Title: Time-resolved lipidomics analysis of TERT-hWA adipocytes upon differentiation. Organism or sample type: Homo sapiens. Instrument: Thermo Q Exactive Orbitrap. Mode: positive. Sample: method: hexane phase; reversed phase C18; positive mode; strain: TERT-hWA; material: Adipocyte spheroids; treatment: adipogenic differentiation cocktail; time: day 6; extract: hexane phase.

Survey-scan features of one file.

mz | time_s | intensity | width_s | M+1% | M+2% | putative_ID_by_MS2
300.2019 | 47 | 1.6e7 | 8 | 13 | - | C12H26O7 [M+NH4]+
256.1757 | 47 | 9.8e6 | 8 | 10 | 1 | C10H22O6 [M+NH4]+
344.2281 | 47 | 8.5e6 | 11 | 15 | 2 | C14H30O8 [M+NH4]+
283.1754 | 47 | 5.4e6 | 8 | 11 | - |
388.2544 | 47 | 4.5e6 | 11 | 20 | - |
284.2070 | 47 | 4.0e6 | 11 | 11 | - |
261.1120 | 47 | 3.6e6 | 8 | - | - |
432.2809 | 47 | 2.9e6 | 11 | 22 | - |
300.1833 | 47 | 2.1e6 | 8 | - | - |
476.3072 | 47 | 1.9e6 | 11 | 25 | - |
284.1877 | 47 | 1.8e6 | 8 | - | - |
344.2099 | 47 | 1.2e6 | 8 | - | - |
314.1813 | 47 | 1.2e6 | 8 | - | - |
328.2133 | 47 | 1.2e6 | 8 | - | - |
520.3334 | 47 | 1.1e6 | 8 | - | - | C22H50NO12+
402.2339 | 47 | 9.3e5 | 8 | 16 | - |
327.2018 | 47 | 7.3e5 | 8 | - | - |
446.2604 | 47 | 6.5e5 | 8 | - | - |
416.2494 | 47 | 5.4e5 | 8 | - | - |
270.1551 | 47 | 5.0e5 | 8 | - | - |
490.2865 | 47 | 4.5e5 | 8 | - | - |
253.1284 | 47 | 4.5e5 | 8 | - | - |
460.2758 | 47 | 3.9e5 | 8 | - | - |
264.1445 | 49 | 6.7e6 | 8 | - | - | C11H22NO6+
318.1526 | 49 | 4.6e6 | 8 | 11 | - |
328.1968 | 49 | 3.6e6 | 11 | - | - | C13H30NO8+
284.1708 | 49 | 3.5e6 | 11 | - | - |
314.2176 | 49 | 3.4e6 | 11 | - | - |
270.1914 | 49 | 2.8e6 | 8 | - | - |
267.1442 | 49 | 2.7e6 | 8 | - | - | C11H23O7+
272.1108 | 49 | 2.3e6 | 8 | - | - |
358.2436 | 49 | 2.0e6 | 8 | - | - |
341.2285 | 49 | 1.8e6 | 8 | 18 | - | C14H33N2O7+
312.2019 | 49 | 1.7e6 | 8 | - | - | C13H30NO7+
268.1758 | 49 | 1.6e6 | 8 | - | - |
298.1864 | 49 | 1.5e6 | 11 | - | - | C12H28NO7+
402.2703 | 49 | 1.2e6 | 8 | - | - |
328.2332 | 49 | 1.1e6 | 11 | 13 | - |
254.1965 | 49 | 1.1e6 | 8 | - | - |
342.2126 | 49 | 1.1e6 | 14 | 28 | - |
372.2229 | 49 | 9.3e5 | 11 | - | - |
254.1601 | 49 | 8.4e5 | 11 | - | - |
386.2389 | 49 | 7.6e5 | 11 | 25 | - | C16H36NO9+
356.2283 | 49 | 7.1e5 | 8 | - | - |
446.2965 | 49 | 6.8e5 | 11 | - | - |
282.1914 | 49 | 6.4e5 | 8 | - | - |
283.1519 | 49 | 5.1e5 | 8 | - | - |
326.2175 | 49 | 4.8e5 | 11 | - | - |
342.2487 | 49 | 4.6e5 | 8 | - | - |
282.1552 | 49 | 4.3e5 | 8 | - | - |
253.1651 | 49 | 3.7e5 | 8 | - | - |
372.2594 | 49 | 3.6e5 | 11 | - | - |
311.1703 | 49 | 3.5e5 | 8 | - | - |
430.2654 | 49 | 3.1e5 | 11 | - | - |
270.9780 | 49 | 2.9e5 | 8 | - | - |
400.2547 | 49 | 2.9e5 | 11 | - | - |
399.2506 | 49 | 2.6e5 | 14 | - | - |
251.1857 | 52 | 2.8e6 | 11 | 14 | 8 | C12H27O5+
322.2380 | 52 | 1.6e6 | 8 | - | - | C19H32NO3+
268.2122 | 52 | 1.5e6 | 8 | - | - |
285.1675 | 52 | 1.2e6 | 8 | - | - |
296.2435 | 52 | 1.1e6 | 8 | - | - |
308.2435 | 52 | 7.5e5 | 8 | - | - |
292.2122 | 52 | 6.6e5 | 16 | - | - |
312.2383 | 52 | 6.5e5 | 8 | - | - | C14H34NO6+
273.1675 | 52 | 6.5e5 | 11 | - | - |
267.1567 | 52 | 5.6e5 | 14 | - | - |
255.1575 | 52 | 5.0e5 | 11 | - | - |
290.2328 | 52 | 4.3e5 | 16 | - | - |
309.2273 | 52 | 2.8e5 | 14 | - | - |
252.2173 | 55 | 3.0e6 | 8 | - | - |
322.1865 | 55 | 9.2e5 | 11 | - | - |
336.2536 | 55 | 5.6e5 | 8 | - | - | C20H34NO3+
323.2180 | 55 | 5.3e5 | 8 | - | - |
277.1286 | 55 | 4.5e5 | 11 | - | - | C12H21O7+
299.1105 | 55 | 3.9e5 | 11 | - | - |
369.2606 | 55 | 3.4e5 | 11 | - | - |
300.1419 | 55 | 2.7e5 | 14 | - | - |
353.2286 | 57 | 1.0e6 | 8 | - | - |
262.1288 | 57 | 9.8e5 | 8 | - | - | C11H20NO6+
308.1707 | 57 | 3.1e5 | 11 | - | - |
400.3063 | 57 | 2.8e5 | 11 | - | - |
327.0084 | 60 | 9.3e5 | 11 | - | - |
257.1288 | 60 | 7.3e5 | 8 | - | - | C15H17N2O2+
372.0664 | 60 | 5.6e5 | 11 | - | - |
374.0634 | 60 | 5.4e5 | 11 | - | - |
279.0937 | 60 | 4.9e5 | 11 | 20 | - |
300.2171 | 60 | 3.9e5 | 11 | - | - |
329.0054 | 63 | 8.7e5 | 11 | - | - |
318.1914 | 66 | 7.6e5 | 11 | - | - | C15H28NO6+
300.2173 | 79 | 2.6e5 | 16 | - | - | C16H30NO4+
354.2854 | 82 | 3.2e6 | 11 | - | - | C17H40NO6+
356.2435 | 84 | 2.7e5 | 11 | - | - | C19H34NO5+
348.2385 | 87 | 4.9e6 | 11 | 19 | - |
320.2072 | 87 | 4.4e6 | 11 | 16 | - | C15H30NO6+
325.1625 | 87 | 5.1e5 | 11 | - | - |
294.2068 | 90 | 6.7e6 | 11 | 19 | - | C17H28NO3+
322.2380 | 90 | 6.4e6 | 11 | 19 | - |
277.1803 | 90 | 4.1e5 | 11 | - | - |
384.2751 | 92 | 3.5e5 | 19 | 22 | - |
339.2171 | 92 | 3.3e5 | 11 | - | - |
382.2594 | 95 | 3.3e5 | 11 | 26 | - |
267.1959 | 98 | 3.2e6 | 11 | 17 | - | C16H27O3+
312.2537 | 98 | 1.4e6 | 11 | 19 | - |
358.2017 | 100 | 2.5e6 | 11 | 23 | 3 | C21H28NO4+
313.1438 | 100 | 1.2e6 | 11 | 20 | - |
335.1258 | 100 | 3.4e5 | 11 | 19 | - |
267.1724 | 111 | 3.2e6 | 11 | 14 | - |
312.2303 | 111 | 1.2e6 | 11 | 18 | - |
304.2638 | 111 | 4.5e5 | 11 | 25 | - | C20H34NO+
463.3437 | 111 | 2.8e5 | 13 | 54 | - |
279.1596 | 114 | 1.1e7 | 11 | 18 | 2 | C16H23O4+
324.2174 | 114 | 9.6e6 | 11 | 18 | 2 | C18H30NO4+
301.1415 | 114 | 3.7e6 | 11 | 18 | - |
259.1909 | 114 | 5.2e5 | 13 | 18 | - |
406.2807 | 114 | 3.5e5 | 125 | 21 | - |
441.3306 | 114 | 3.2e5 | 13 | 50 | - |
317.1155 | 114 | 3.0e5 | 11 | - | - |
399.2513 | 116 | 6.4e5 | 11 | 18 | - |
304.2489 | 116 | 4.5e5 | 13 | - | - |
419.3173 | 116 | 3.0e5 | 13 | 41 | - |
732.5480 | 119 | 5.8e5 | 16 | 43 | 10 |
776.5741 | 119 | 3.9e5 | 16 | 41 | 11 |
688.5216 | 124 | 8.3e5 | 16 | 38 | 10 |
644.4953 | 127 | 1.2e6 | 16 | 35 | 8 |
600.4690 | 130 | 1.6e6 | 16 | 34 | 8 |
556.4427 | 132 | 2.0e6 | 16 | 31 | 6 |
344.2353 | 132 | 9.6e5 | 11 | 20 | - |
299.1773 | 132 | 5.5e5 | 11 | 20 | - |
316.2039 | 132 | 3.7e5 | 11 | - | - |
438.3433 | 132 | 2.7e5 | 19 | 24 | - | C22H48NO7+
634.4533 | 135 | 2.9e5 | 16 | 34 | - | C33H64NO10+
512.4165 | 138 | 2.5e6 | 16 | 28 | 6 | C26H58NO8+
590.4270 | 138 | 5.5e5 | 16 | 35 | 8 |
468.3901 | 140 | 2.8e6 | 16 | 26 | 5 |
546.4008 | 140 | 1.2e6 | 16 | 31 | 6 | C29H56NO8+
448.2911 | 140 | 9.6e5 | 13 | 26 | - |
403.2332 | 140 | 5.2e5 | 13 | 20 | - |
425.2151 | 140 | 3.8e5 | 11 | 19 | - |
424.3637 | 146 | 2.8e6 | 16 | 25 | 4 |
502.3745 | 146 | 2.3e6 | 19 | 30 | 5 | C27H52NO7+
486.3795 | 148 | 4.6e5 | 16 | 34 | - |
458.3481 | 151 | 3.0e6 | 16 | 27 | 4 |
380.3373 | 151 | 2.3e6 | 16 | 22 | 3 |
408.3688 | 151 | 5.7e5 | 19 | 24 | - |
363.3108 | 151 | 3.0e5 | 16 | 17 | - | C20H43O5+
414.3219 | 154 | 2.6e6 | 19 | 24 | 4 | C23H44NO5+
336.3110 | 154 | 1.4e6 | 16 | 19 | 2 |
442.3532 | 154 | 7.2e5 | 19 | 28 | - |
319.2846 | 154 | 2.9e5 | 19 | 15 | - | C18H39O4+
368.2799 | 154 | 2.6e5 | 16 | 25 | - |
364.3424 | 156 | 7.0e5 | 19 | 23 | - |
370.2955 | 159 | 1.5e6 | 19 | 22 | 3 | C21H40NO4+
398.3270 | 159 | 9.5e5 | 19 | 25 | - |
320.3163 | 159 | 5.1e5 | 19 | 19 | - |
343.2036 | 162 | 2.2e6 | 11 | 20 | - | C18H32O4P+
388.2616 | 162 | 1.8e6 | 11 | 22 | - |
360.2300 | 162 | 2.6e5 | 11 | - | - | C18H35NO4P+
556.4430 | 175 | 3.3e5 | 16 | 27 | - | C28H62NO9+
408.3327 | 175 | 2.6e5 | 13 | 22 | - |
512.4168 | 178 | 4.4e5 | 16 | 28 | - | C26H58NO8+
408.2305 | 178 | 3.1e5 | 168 | - | - |
468.3904 | 183 | 5.7e5 | 16 | 27 | - |
364.3060 | 183 | 2.8e5 | 13 | 22 | - |
414.3221 | 185 | 3.6e5 | 13 | 25 | - |
424.3639 | 188 | 6.9e5 | 16 | 25 | - |
289.2741 | 191 | 2.8e5 | 61 | - | - | C17H37O3+
380.3376 | 193 | 8.0e5 | 16 | 21 | - |
334.3319 | 193 | 4.0e5 | 58 | 22 | - |
306.3007 | 193 | 3.5e5 | 64 | 19 | - |
329.2455 | 193 | 2.9e5 | 13 | 20 | - |
560.4168 | 193 | 2.8e5 | 13 | 35 | - |
336.3112 | 199 | 7.9e5 | 16 | 21 | - |
376.2700 | 201 | 7.8e5 | 11 | 20 | - | C19H38NO6+
404.3015 | 201 | 7.6e5 | 11 | 23 | - |
381.2254 | 201 | 3.8e5 | 11 | - | - |
516.3907 | 201 | 3.7e5 | 13 | 29 | - |
319.2848 | 201 | 2.7e5 | 16 | 19 | - |
275.2586 | 207 | 5.3e5 | 19 | 18 | - |
320.3164 | 207 | 5.1e5 | 19 | 21 | - |
292.2851 | 207 | 4.8e5 | 19 | 17 | - |
420.3328 | 209 | 4.7e5 | 11 | 20 | - |
472.3643 | 209 | 4.4e5 | 13 | 33 | - |
315.2322 | 212 | 4.6e6 | 11 | 22 | - |
360.3112 | 217 | 1.1e6 | 13 | 20 | - |
315.2532 | 217 | 6.7e5 | 13 | 18 | - | Dibutyl sebacate, C18H34O4 [M+H]+
337.2353 | 217 | 3.6e5 | 13 | - | - |
332.2799 | 220 | 3.9e5 | 13 | 21 | - |
428.3379 | 223 | 3.9e5 | 13 | 27 | - |
394.3533 | 225 | 4.7e5 | 118 | - | - | C21H48NO5+
404.3014 | 239 | 1.5e8 | 11 | 24 | 4 | C21H42NO6+
432.3325 | 239 | 9.4e7 | 11 | 25 | 4 |
409.2564 | 239 | 4.2e7 | 11 | 22 | 4 |
271.1906 | 239 | 1.2e7 | 11 | 17 | - | C15H27O4+
425.2306 | 239 | 8.8e6 | 11 | 24 | 6 |
418.3169 | 239 | 1.4e6 | 11 | 20 | - |
460.3635 | 239 | 6.0e5 | 11 | 21 | - |
477.2438 | 239 | 5.0e5 | 8 | - | - |
488.3959 | 239 | 4.7e5 | 11 | - | - |
446.3477 | 239 | 3.5e5 | 11 | 47 | - |
